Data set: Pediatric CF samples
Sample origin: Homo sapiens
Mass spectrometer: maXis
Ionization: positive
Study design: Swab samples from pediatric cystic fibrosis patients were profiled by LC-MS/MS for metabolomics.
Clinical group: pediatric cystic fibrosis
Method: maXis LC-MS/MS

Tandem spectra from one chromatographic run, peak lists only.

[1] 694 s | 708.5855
{"msms": [[109.100, 3], [124.089, 3], [151.109, 2], [153.085, 2], [157.101, 3], [161.100, 2], [183.100, 2], [189.124, 3], [227.200, 54], [228.200, 8], [233.072, 5], [310.280, 4], [311.281, 5], [315.189, 3], [315.275, 2], [337.116, 3], [338.097, 3], [345.242, 4], [365.090, 4], [365.136, 100], [366.138, 19], [367.145, 3], [375.273, 3], [395.247, 3], [399.244, 2], [425.208, 3], [427.210, 2], [455.303, 3], [466.342, 2], [578.442, 3], [643.469, 5], [670.444, 2], [676.480, 2], [705.572, 3], [705.607, 3], [708.579, 98]]}

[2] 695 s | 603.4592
{"msms": [[90.977, 3], [127.145, 2], [133.100, 3], [135.118, 3], [193.152, 2], [197.194, 2], [201.166, 3], [235.214, 3], [237.117, 3], [241.196, 2], [262.114, 4], [290.181, 2], [291.146, 3], [298.175, 3], [301.172, 3], [303.231, 3], [305.166, 5], [316.203, 3], [316.292, 2], [317.173, 5], [318.068, 2], [318.159, 3], [319.186, 100], [319.240, 3], [320.190, 13], [321.236, 5], [322.991, 3], [346.202, 3], [347.223, 6], [365.134, 12], [366.133, 6], [367.132, 3], [600.461, 5], [601.348, 2], [601.456, 9], [603.457, 39]]}

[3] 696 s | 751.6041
{"msms": [[115.114, 3], [137.057, 3], [140.090, 3], [149.097, 4], [157.102, 3], [227.134, 3], [227.201, 26], [228.204, 4], [238.223, 4], [265.192, 3], [269.247, 7], [305.191, 3], [309.277, 14], [310.280, 10], [311.278, 3], [329.230, 3], [369.231, 3], [407.261, 3], [407.372, 4], [409.265, 3], [411.250, 5], [421.337, 3], [455.317, 3], [469.287, 8], [471.300, 4], [497.359, 3], [625.505, 3], [687.537, 3], [692.559, 3], [726.865, 3], [747.636, 3], [748.588, 3], [748.635, 3], [749.588, 5], [749.636, 6], [751.607, 100]]}

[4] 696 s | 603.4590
{"msms": [[107.090, 6], [123.040, 4], [132.993, 6], [147.041, 5], [157.085, 5], [159.118, 4], [196.098, 5], [199.113, 4], [207.103, 4], [207.179, 4], [227.198, 11], [264.114, 5], [277.132, 4], [283.267, 4], [295.266, 4], [301.177, 4], [303.185, 6], [311.193, 4], [317.174, 8], [319.154, 4], [319.187, 100], [320.188, 16], [321.194, 11], [321.234, 4], [337.104, 5], [344.230, 6], [345.319, 4], [365.134, 16], [366.133, 4], [535.361, 5], [557.511, 6], [583.475, 4], [600.478, 7], [601.487, 16], [601.541, 4], [603.458, 43]]}

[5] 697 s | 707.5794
{"msms": [[109.062, 1], [134.015, 1], [147.070, 1], [154.131, 1], [157.095, 1], [163.146, 2], [177.122, 1], [183.208, 2], [183.900, 1], [209.117, 1], [227.201, 10], [233.074, 2], [309.281, 7], [310.281, 9], [311.282, 4], [340.270, 1], [345.240, 1], [365.137, 58], [365.209, 1], [366.141, 10], [371.235, 1], [395.258, 1], [412.410, 2], [422.377, 2], [424.251, 1], [475.457, 1], [554.870, 1], [663.455, 1], [674.639, 2], [704.647, 1], [705.553, 2], [707.581, 100]]}

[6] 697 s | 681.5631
{"msms": [[133.107, 2], [151.110, 3], [227.195, 2], [243.096, 4], [283.269, 7], [284.274, 4], [337.107, 46], [338.107, 10], [365.135, 100], [366.140, 22], [367.140, 5], [395.260, 4], [443.340, 2], [679.547, 9], [681.564, 84]]}

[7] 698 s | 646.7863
{"msms": [[115.074, 24], [117.091, 28], [157.122, 19], [175.134, 37], [186.123, 12], [215.137, 11], [217.180, 8], [231.158, 10], [233.174, 49], [234.179, 10], [244.165, 13], [289.195, 9], [291.223, 11], [331.208, 12], [337.106, 100], [339.323, 12], [387.241, 14], [389.254, 18], [406.793, 9], [409.262, 9], [438.785, 11], [445.272, 14], [447.290, 33], [503.323, 13], [505.321, 25], [506.336, 11], [554.861, 8], [561.355, 15], [563.382, 26], [621.411, 15], [622.420, 13], [643.482, 15], [643.522, 10], [644.494, 23], [644.554, 8]]}

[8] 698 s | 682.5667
{"msms": [[109.061, 2], [135.113, 2], [137.098, 2], [167.102, 4], [177.162, 2], [197.122, 2], [209.111, 2], [222.160, 2], [226.951, 4], [243.101, 3], [261.242, 3], [284.263, 4], [285.281, 2], [294.189, 2], [336.209, 2], [337.101, 56], [338.108, 14], [339.114, 5], [343.222, 3], [363.249, 3], [365.134, 100], [365.274, 2], [366.138, 54], [367.140, 6], [379.244, 2], [385.229, 4], [395.252, 4], [396.257, 2], [401.235, 6], [408.101, 2], [443.343, 3], [525.356, 3], [679.553, 8], [680.542, 6], [682.568, 65]]}

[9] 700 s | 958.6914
{"msms": [[99.082, 23], [110.067, 13], [115.074, 28], [117.089, 51], [157.123, 26], [175.134, 51], [186.127, 38], [213.164, 15], [215.162, 20], [233.174, 48], [253.181, 13], [270.710, 14], [291.225, 21], [302.208, 47], [319.751, 16], [367.284, 13], [389.284, 13], [447.293, 32], [474.355, 16], [531.887, 16], [541.396, 16], [563.383, 20], [563.896, 18], [621.412, 23], [737.504, 35], [790.597, 16], [795.537, 29], [854.600, 12], [911.630, 13], [955.202, 16], [955.649, 14], [955.712, 36], [956.212, 33], [956.713, 26], [957.187, 19], [958.695, 100]]}

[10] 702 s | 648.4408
{"msms": [[99.077, 2], [117.092, 4], [157.122, 2], [175.133, 6], [186.125, 3], [197.116, 3], [215.140, 3], [233.172, 5], [273.188, 3], [291.215, 6], [313.195, 3], [331.206, 3], [337.104, 100], [338.108, 9], [351.220, 3], [380.249, 3], [389.253, 7], [409.267, 3], [429.284, 3], [445.285, 4], [447.293, 6], [496.333, 2], [505.331, 9], [506.355, 2], [554.368, 3], [563.381, 4], [564.379, 2], [578.512, 3], [621.417, 5], [622.426, 2], [645.457, 2], [645.507, 7], [646.503, 5], [648.436, 17]]}

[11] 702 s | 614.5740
{"msms": [[111.074, 5], [113.131, 4], [133.088, 5], [143.107, 4], [151.106, 5], [153.049, 4], [158.963, 4], [169.154, 4], [179.069, 5], [187.067, 3], [197.134, 5], [215.185, 5], [217.119, 5], [227.199, 4], [244.220, 5], [263.224, 4], [303.192, 15], [304.192, 3], [305.174, 9], [309.277, 100], [310.287, 6], [314.212, 3], [316.159, 4], [319.187, 3], [327.191, 13], [327.243, 3], [329.208, 11], [330.211, 5], [337.101, 3], [342.317, 3], [414.367, 3], [463.235, 3], [576.468, 3], [611.477, 4], [611.509, 4], [612.462, 13]]}

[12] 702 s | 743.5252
{"msms": [[108.086, 18], [115.074, 35], [117.091, 45], [157.103, 18], [157.125, 30], [175.133, 31], [176.139, 20], [186.122, 30], [215.144, 24], [233.173, 100], [244.168, 22], [291.215, 30], [302.209, 16], [309.277, 58], [389.252, 29], [390.249, 16], [409.265, 25], [438.291, 34], [447.295, 48], [467.307, 22], [483.364, 13], [496.330, 17], [505.336, 45], [524.341, 14], [525.346, 14], [554.873, 18], [563.381, 36], [564.378, 12], [603.403, 13], [621.413, 32], [676.580, 34], [679.455, 31], [680.463, 16], [737.501, 24], [738.516, 21], [741.542, 14]]}

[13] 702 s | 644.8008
{"msms": [[115.075, 39], [117.091, 96], [157.125, 61], [166.121, 18], [175.133, 79], [186.124, 42], [215.142, 42], [233.174, 79], [234.180, 17], [244.165, 30], [255.156, 17], [273.189, 29], [291.215, 33], [302.209, 24], [331.210, 48], [349.254, 20], [389.247, 100], [409.263, 25], [409.770, 23], [437.283, 24], [438.295, 20], [447.293, 61], [448.293, 19], [467.315, 20], [501.296, 20], [503.327, 30], [505.332, 54], [506.342, 20], [561.356, 46], [563.379, 65], [564.379, 45], [621.415, 81], [622.422, 53], [641.472, 26], [641.545, 28], [642.539, 31]]}

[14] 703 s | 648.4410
{"msms": [[117.092, 7], [157.123, 4], [158.122, 2], [175.133, 5], [186.122, 3], [197.111, 2], [233.173, 4], [255.154, 4], [273.185, 4], [291.213, 4], [337.104, 100], [337.155, 2], [338.108, 18], [351.222, 2], [371.237, 5], [380.254, 2], [389.251, 6], [409.266, 4], [438.284, 4], [447.290, 12], [448.292, 4], [467.301, 3], [503.311, 3], [505.340, 6], [506.336, 4], [525.356, 3], [525.848, 4], [563.373, 6], [578.512, 2], [583.393, 2], [619.400, 2], [621.419, 7], [645.461, 2], [645.498, 3], [646.442, 2], [648.439, 18]]}

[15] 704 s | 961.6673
{"msms": [[101.099, 14], [117.090, 46], [157.124, 23], [175.133, 27], [186.123, 14], [215.138, 12], [233.172, 30], [244.164, 34], [273.187, 14], [291.225, 18], [302.205, 24], [360.246, 19], [389.243, 17], [447.295, 33], [505.337, 18], [534.371, 10], [563.385, 12], [619.402, 9], [621.418, 24], [679.456, 28], [735.482, 9], [737.495, 17], [738.509, 10], [795.547, 20], [853.595, 17], [912.619, 15], [950.175, 10], [957.688, 10], [957.754, 9], [958.179, 37], [958.682, 100], [959.194, 48], [959.670, 33], [959.714, 19], [960.166, 21], [961.665, 99]]}

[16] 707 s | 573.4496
{"msms": [[109.101, 4], [142.068, 2], [157.095, 3], [158.961, 3], [171.059, 2], [183.175, 2], [201.087, 2], [227.199, 100], [227.270, 2], [228.195, 3], [233.112, 17], [234.116, 3], [251.128, 2], [261.144, 11], [261.262, 3], [279.233, 2], [283.272, 2], [284.270, 2], [285.191, 4], [291.197, 8], [305.216, 2], [307.258, 2], [313.253, 2], [319.239, 3], [329.238, 2], [337.109, 5], [337.284, 2], [365.124, 2], [366.138, 2], [371.240, 2], [374.307, 2], [443.352, 4], [444.345, 2], [571.438, 4], [571.864, 3], [573.442, 10]]}

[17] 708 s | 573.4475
{"msms": [[125.135, 4], [135.112, 7], [152.125, 5], [159.118, 8], [161.093, 6], [165.127, 5], [173.136, 6], [177.128, 4], [195.119, 3], [207.099, 3], [226.953, 4], [227.201, 100], [232.907, 4], [233.115, 46], [234.117, 6], [255.234, 7], [261.110, 11], [261.145, 16], [262.112, 6], [262.174, 5], [289.175, 3], [291.189, 20], [292.193, 12], [299.978, 5], [307.254, 3], [319.214, 4], [337.104, 14], [353.148, 4], [365.140, 10], [450.315, 3], [485.354, 3], [504.430, 3], [518.350, 3], [571.431, 9], [571.505, 6], [573.449, 36]]}

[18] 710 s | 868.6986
{"msms": [[99.043, 6], [105.072, 8], [135.131, 6], [147.110, 6], [149.132, 6], [155.071, 8], [159.044, 7], [179.117, 6], [187.153, 8], [189.159, 7], [226.953, 6], [227.234, 10], [247.162, 7], [255.232, 100], [256.233, 7], [283.263, 18], [294.929, 6], [338.105, 7], [380.201, 7], [411.364, 8], [415.255, 7], [443.355, 8], [445.373, 9], [605.463, 7], [643.462, 7], [667.524, 7], [668.486, 6], [669.497, 6], [685.480, 7], [732.636, 8], [795.549, 8], [865.581, 7], [865.670, 18], [866.467, 6], [866.667, 46], [868.697, 38]]}

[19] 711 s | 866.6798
{"msms": [[122.098, 11], [133.084, 9], [148.047, 9], [153.093, 9], [177.109, 8], [179.128, 9], [195.133, 12], [197.122, 9], [226.951, 8], [255.230, 100], [256.233, 11], [260.169, 8], [307.265, 9], [376.287, 8], [428.326, 11], [447.249, 8], [486.355, 9], [505.329, 8], [543.327, 10], [552.469, 10], [579.397, 14], [581.413, 9], [583.419, 9], [585.331, 10], [601.459, 8], [655.483, 9], [664.609, 9], [690.783, 8], [765.612, 8], [795.621, 9], [813.656, 8], [863.614, 17], [863.689, 31], [864.609, 17], [864.661, 15], [866.674, 82]]}

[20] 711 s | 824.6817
{"msms": [[107.086, 8], [108.093, 11], [121.092, 8], [135.078, 11], [136.120, 8], [161.131, 9], [163.156, 8], [165.125, 7], [223.171, 9], [229.221, 11], [255.229, 100], [256.231, 16], [265.176, 8], [283.266, 17], [284.261, 8], [284.299, 8], [289.257, 9], [297.278, 16], [327.201, 9], [337.114, 19], [351.721, 11], [405.274, 8], [429.376, 8], [511.393, 10], [525.438, 9], [548.371, 10], [559.490, 11], [593.864, 9], [603.398, 8], [640.862, 9], [673.445, 9], [821.670, 12], [822.544, 9], [822.644, 11], [822.709, 10], [824.674, 21]]}

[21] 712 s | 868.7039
{"msms": [[133.101, 7], [144.073, 6], [149.131, 14], [177.110, 8], [227.238, 7], [231.223, 12], [255.231, 100], [256.234, 7], [283.152, 7], [283.267, 13], [284.268, 8], [297.242, 7], [297.275, 8], [315.283, 9], [316.288, 6], [327.234, 7], [348.254, 7], [371.248, 7], [391.237, 7], [451.378, 7], [495.336, 7], [501.395, 10], [580.389, 7], [581.409, 10], [583.430, 10], [587.322, 7], [612.494, 8], [671.539, 8], [731.425, 7], [737.511, 6], [810.607, 12], [864.661, 7], [865.594, 17], [865.674, 28], [866.671, 74], [868.710, 62]]}

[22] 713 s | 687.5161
{"msms": [[127.154, 13], [155.103, 9], [195.139, 9], [217.079, 9], [237.109, 9], [249.183, 9], [251.151, 9], [283.262, 18], [294.181, 11], [299.256, 8], [309.692, 9], [332.298, 8], [338.198, 11], [345.155, 8], [376.249, 11], [377.278, 9], [381.337, 8], [401.225, 47], [403.188, 8], [403.245, 100], [403.334, 8], [404.250, 33], [407.287, 13], [480.398, 8], [502.393, 12], [503.398, 9], [516.376, 8], [518.441, 8], [648.109, 14], [667.271, 9], [684.463, 11], [684.518, 21], [684.603, 12], [685.499, 26], [685.548, 16], [687.513, 46]]}

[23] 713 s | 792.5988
{"msms": [[77.038, 5], [88.045, 7], [99.116, 6], [133.100, 7], [149.179, 7], [153.087, 5], [167.087, 5], [175.132, 7], [203.142, 6], [219.170, 6], [226.186, 8], [226.948, 10], [227.174, 5], [239.229, 5], [271.242, 6], [303.161, 6], [307.229, 7], [309.283, 19], [310.290, 7], [337.090, 5], [341.292, 6], [365.129, 7], [474.326, 6], [480.371, 6], [481.372, 5], [497.349, 5], [506.351, 6], [534.427, 9], [601.234, 6], [601.521, 7], [720.608, 8], [735.651, 6], [788.597, 7], [789.620, 8], [790.610, 15], [792.598, 100]]}

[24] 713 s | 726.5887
{"msms": [[106.074, 15], [121.098, 14], [122.104, 14], [124.086, 27], [133.099, 14], [135.068, 16], [145.999, 13], [147.073, 19], [175.133, 12], [177.127, 14], [180.110, 13], [225.140, 15], [243.136, 16], [283.219, 14], [283.256, 14], [284.174, 15], [310.338, 12], [385.238, 49], [386.234, 15], [417.224, 16], [418.224, 16], [420.367, 14], [440.320, 18], [441.294, 17], [443.263, 14], [443.369, 12], [457.363, 19], [465.404, 12], [467.311, 13], [563.359, 13], [660.521, 13], [723.512, 25], [723.573, 100], [724.452, 13], [724.516, 22], [724.597, 40]]}

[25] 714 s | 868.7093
{"msms": [[99.081, 6], [100.115, 8], [107.086, 10], [111.140, 8], [162.925, 10], [183.100, 6], [199.151, 7], [201.111, 8], [228.241, 6], [233.172, 8], [235.176, 7], [240.150, 6], [255.230, 100], [262.253, 7], [283.263, 8], [297.285, 12], [310.277, 6], [311.285, 6], [320.162, 6], [337.288, 8], [341.280, 7], [345.246, 8], [399.314, 8], [403.251, 7], [414.334, 6], [427.261, 7], [485.431, 6], [530.312, 8], [550.301, 6], [583.445, 12], [679.521, 8], [736.605, 6], [865.666, 24], [866.670, 38], [866.806, 6], [868.713, 36]]}

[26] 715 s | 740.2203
{"msms": [[99.081, 26], [117.089, 28], [118.095, 11], [157.121, 33], [175.131, 100], [186.122, 12], [195.153, 15], [215.162, 21], [233.172, 71], [251.186, 16], [273.186, 28], [291.214, 33], [302.204, 22], [331.203, 16], [349.260, 16], [351.226, 14], [389.247, 26], [397.381, 12], [409.260, 11], [447.289, 38], [456.309, 13], [465.338, 14], [483.352, 12], [496.318, 14], [505.327, 20], [525.344, 19], [563.384, 30], [612.912, 12], [621.414, 34], [622.420, 17], [679.460, 25], [680.461, 15], [737.495, 25], [737.583, 18], [738.528, 12], [738.585, 24]]}

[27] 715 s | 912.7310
{"msms": [[117.092, 8], [123.040, 9], [145.083, 9], [147.116, 12], [149.132, 7], [151.110, 18], [155.105, 9], [161.123, 9], [175.152, 8], [195.100, 9], [207.093, 13], [226.948, 7], [227.054, 9], [227.953, 9], [231.198, 9], [255.229, 100], [259.126, 7], [273.143, 7], [365.137, 34], [366.138, 9], [393.363, 10], [399.234, 8], [425.310, 8], [430.907, 7], [433.226, 8], [455.312, 8], [575.468, 10], [603.397, 8], [612.414, 10], [616.487, 7], [695.522, 8], [769.566, 8], [779.557, 8], [909.603, 9], [909.711, 21], [912.730, 36]]}

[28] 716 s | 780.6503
{"msms": [[83.087, 10], [115.043, 9], [126.070, 8], [132.105, 7], [133.082, 6], [146.981, 7], [151.109, 7], [153.126, 6], [161.129, 13], [180.113, 8], [185.140, 8], [217.164, 8], [221.155, 8], [238.226, 6], [255.201, 9], [255.230, 100], [283.259, 31], [284.263, 12], [297.275, 33], [302.167, 7], [315.304, 6], [317.217, 6], [350.295, 7], [397.278, 6], [429.383, 6], [435.301, 7], [443.345, 11], [499.366, 9], [539.401, 8], [557.356, 6], [644.561, 6], [693.553, 6], [777.603, 9], [778.591, 11], [778.641, 11], [780.652, 34]]}

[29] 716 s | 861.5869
{"msms": [[93.071, 6], [117.091, 9], [147.114, 6], [152.113, 5], [153.097, 6], [165.091, 7], [186.104, 7], [191.128, 5], [203.137, 9], [209.124, 5], [233.186, 6], [235.163, 8], [269.228, 10], [326.213, 6], [379.138, 5], [424.382, 6], [425.388, 8], [426.378, 7], [438.797, 5], [505.347, 7], [507.328, 5], [547.402, 6], [549.416, 8], [612.419, 6], [613.455, 6], [641.962, 5], [679.457, 9], [792.595, 100], [793.597, 50], [794.591, 23], [795.590, 5], [796.540, 5], [815.557, 6], [857.703, 5], [858.603, 5], [861.592, 13]]}

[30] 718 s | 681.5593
{"msms": [[227.196, 3], [283.260, 7], [284.265, 4], [337.104, 45], [338.102, 11], [365.134, 100], [366.135, 27], [367.138, 6], [371.253, 4], [397.274, 4], [401.229, 2], [679.543, 11], [681.562, 30]]}

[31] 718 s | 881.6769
{"msms": [[96.092, 12], [99.083, 13], [107.104, 12], [133.104, 13], [155.105, 12], [165.127, 13], [167.105, 13], [181.120, 12], [215.176, 15], [221.121, 13], [226.947, 15], [227.138, 14], [277.214, 11], [294.964, 12], [311.290, 19], [312.298, 11], [327.176, 12], [365.148, 21], [379.253, 19], [403.273, 12], [423.357, 12], [445.286, 14], [506.332, 15], [551.368, 11], [567.451, 20], [583.390, 13], [653.438, 11], [654.506, 11], [698.361, 11], [738.502, 13], [795.580, 15], [877.743, 11], [878.648, 25], [878.705, 13], [879.675, 42], [881.677, 100]]}

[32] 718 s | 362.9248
{"msms": [[99.082, 12], [105.032, 72], [106.033, 7], [158.965, 16], [161.022, 8], [163.076, 100], [163.113, 7], [164.075, 14], [196.013, 8], [226.955, 10], [243.101, 29], [361.213, 12]]}

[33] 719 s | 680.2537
{"msms": [[151.114, 3], [243.103, 3], [283.260, 19], [284.265, 6], [337.103, 44], [338.105, 15], [339.107, 4], [365.135, 100], [366.139, 23], [385.234, 2], [393.271, 2], [397.269, 6], [677.551, 2]]}

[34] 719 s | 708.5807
{"msms": [[135.077, 2], [146.105, 2], [147.118, 2], [193.126, 2], [200.163, 3], [243.099, 2], [249.150, 2], [260.250, 2], [270.249, 2], [283.264, 2], [310.289, 4], [311.289, 5], [337.102, 2], [338.113, 2], [365.135, 100], [366.142, 19], [367.143, 6], [398.406, 2], [410.269, 2], [427.201, 2], [555.444, 2], [571.454, 2], [641.564, 2], [692.653, 4], [705.549, 3], [708.578, 34]]}

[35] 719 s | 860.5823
{"msms": [[117.091, 10], [119.045, 8], [121.064, 9], [147.114, 10], [153.090, 8], [157.123, 19], [175.133, 16], [199.148, 8], [261.258, 10], [267.175, 9], [313.199, 10], [389.242, 13], [409.261, 10], [438.788, 12], [467.306, 12], [496.327, 13], [505.331, 14], [523.411, 8], [525.342, 8], [547.408, 9], [549.437, 10], [554.369, 10], [622.416, 9], [661.444, 16], [679.455, 9], [680.621, 10], [681.615, 9], [737.513, 13], [792.593, 100], [793.596, 60], [793.852, 8], [794.596, 12], [795.549, 11], [795.598, 14], [857.669, 21], [858.694, 13]]}

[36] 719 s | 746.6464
{"msms": [[99.077, 8], [117.095, 7], [184.074, 11], [226.952, 8], [248.163, 8], [259.163, 7], [273.250, 7], [309.278, 100], [310.279, 23], [321.701, 7], [351.217, 9], [371.251, 9], [379.230, 11], [389.248, 7], [409.260, 14], [438.288, 36], [438.783, 19], [466.303, 7], [467.313, 13], [503.315, 10], [505.335, 9], [505.401, 9], [525.342, 17], [554.883, 11], [563.374, 9], [583.384, 7], [583.891, 15], [621.418, 18], [677.588, 9], [680.483, 7], [737.503, 13], [743.543, 14], [743.579, 15], [744.594, 18], [744.846, 75], [746.650, 7]]}

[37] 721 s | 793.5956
{"msms": [[119.084, 4], [121.065, 4], [125.093, 4], [154.072, 4], [159.162, 3], [180.093, 4], [184.079, 4], [195.099, 4], [223.101, 4], [243.241, 5], [245.199, 3], [264.239, 4], [265.163, 4], [271.175, 3], [271.242, 4], [277.226, 4], [291.206, 5], [295.216, 3], [309.242, 6], [309.276, 8], [310.282, 8], [346.279, 4], [411.260, 4], [431.317, 3], [485.306, 4], [513.357, 5], [526.828, 4], [621.484, 4], [622.482, 4], [673.506, 3], [677.421, 4], [725.513, 6], [789.571, 4], [790.577, 5], [791.597, 6], [793.598, 100]]}

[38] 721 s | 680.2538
{"msms": [[227.196, 2], [243.101, 2], [283.261, 21], [284.263, 7], [337.105, 40], [338.110, 7], [365.134, 100], [366.137, 23], [367.133, 2], [395.252, 9], [397.273, 3], [677.488, 3], [677.536, 4]]}

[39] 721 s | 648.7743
{"msms": [[117.090, 3], [233.174, 2], [337.104, 100], [338.106, 11], [342.214, 3], [389.248, 3], [390.247, 2], [438.286, 4], [447.292, 4], [467.306, 2], [487.329, 2], [505.328, 5], [524.341, 2], [563.376, 5], [621.412, 3], [646.486, 2], [646.503, 3], [648.779, 7]]}

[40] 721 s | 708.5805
{"msms": [[83.050, 3], [109.101, 3], [111.080, 3], [119.085, 4], [125.093, 3], [133.102, 2], [134.114, 3], [161.130, 3], [167.152, 3], [177.165, 3], [179.116, 3], [181.119, 3], [217.155, 4], [233.175, 3], [235.149, 3], [309.277, 4], [310.285, 4], [357.270, 3], [365.133, 100], [366.141, 45], [367.140, 9], [367.223, 3], [368.150, 5], [395.255, 3], [397.259, 3], [399.215, 3], [407.400, 3], [427.223, 4], [427.251, 3], [453.304, 4], [525.288, 3], [621.391, 3], [656.696, 3], [689.545, 3], [705.525, 3], [708.584, 43]]}
